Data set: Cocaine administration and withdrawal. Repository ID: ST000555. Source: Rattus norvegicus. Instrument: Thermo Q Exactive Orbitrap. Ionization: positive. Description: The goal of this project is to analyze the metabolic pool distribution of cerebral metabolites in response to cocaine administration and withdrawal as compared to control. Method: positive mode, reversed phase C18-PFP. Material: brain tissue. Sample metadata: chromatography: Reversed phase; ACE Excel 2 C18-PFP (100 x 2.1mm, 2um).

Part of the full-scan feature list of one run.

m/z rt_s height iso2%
351.3 331 7.2e4 -
664.4 331 4.2e4 -
496.4 331 1.4e5 18
800.6 331 5.9e4 -
425.4 331 5.8e4 -
420.3 331 5.3e4 -
518.3 331 4.9e4 -
424.4 331 3.6e4 -
467.5 331 3.5e4 -
429.3 331 3.4e4 -
332.1 332 9.7e4 -
315.1 332 7.0e4 -
292.1 332 5.6e4 -
380.2 332 4.4e4 -
454.3 332 4.3e4 -
336.3 332 4.2e4 -
603.6 332 3.5e4 -
379.3 332 8.8e4 -
331.3 332 5.6e4 -
330.2 332 5.3e4 -
777.6 332 4.2e4 -
521.8 333 8.8e4 -
754.4 333 5.4e4 -
289.2 333 3.0e4 -
544.4 333 1.2e5 -
270.4 333 3.5e4 -
325.3 333 1.1e5 -
636.2 333 1.0e5 -
303.3 333 8.0e4 -
677.8 333 7.8e4 -
316.2 333 5.9e4 -
300.3 333 5.1e4 -
639.2 333 5.1e4 -
359.0 333 4.9e4 -
308.4 333 4.7e4 -
665.5 333 4.3e4 -
641.3 333 3.6e4 -
318.2 333 3.5e4 -
317.3 333 3.4e4 -
104.4 334 6.9e4 -
96.1 334 4.9e4 -
355.3 334 4.8e4 -
422.1 334 8.6e4 -
422.3 335 8.8e4 -
301.3 335 8.6e4 -
835.5 335 7.3e4 -
333.2 335 6.5e4 -
427.4 335 6.2e4 -
279.3 335 4.6e4 -
902.8 335 3.9e4 -
905.8 335 3.7e4 -
618.7 335 3.4e4 -
812.5 335 1.3e5 22
341.2 335 5.4e4 -
335.3 335 4.8e4 -
279.1 335 4.5e4 -
824.5 335 4.4e4 -
364.2 335 3.5e4 -
821.9 335 3.5e4 -
487.9 335 3.2e4 -
271.3 336 4.9e4 -
234.1 336 3.0e4 -
610.4 336 5.7e4 -
354.6 336 3.7e4 -
169.1 336 3.6e4 -
545.9 336 3.4e4 -
606.6 336 3.3e4 -
196.9 336 3.3e4 -
256.4 336 7.4e4 -
461.5 336 4.4e4 -
611.4 336 3.7e4 -
256.8 337 1.0e5 -
282.4 337 6.0e4 -
398.3 337 4.9e4 -
888.9 337 3.1e4 -
256.2 337 3.0e4 -
822.6 338 1.3e5 -
346.2 338 1.1e5 -
351.3 338 7.7e4 -
833.9 338 5.9e4 -
752.5 338 3.8e4 -
591.4 338 3.0e4 -
532.7 338 2.9e4 -
880.4 338 2.9e4 -
167.1 338 1.0e5 -
343.0 338 7.3e4 -
563.4 338 7.1e4 -
565.3 338 5.9e4 -
571.3 338 5.2e4 -
547.3 338 4.9e4 -
464.8 338 4.0e4 -
363.2 338 3.6e4 -
808.4 338 3.6e4 -
850.6 338 3.4e4 -
887.5 338 3.2e4 -
843.8 338 3.2e4 -
882.9 338 3.0e4 -
768.2 338 2.9e4 -
622.4 338 2.9e4 -
403.4 338 2.9e4 -
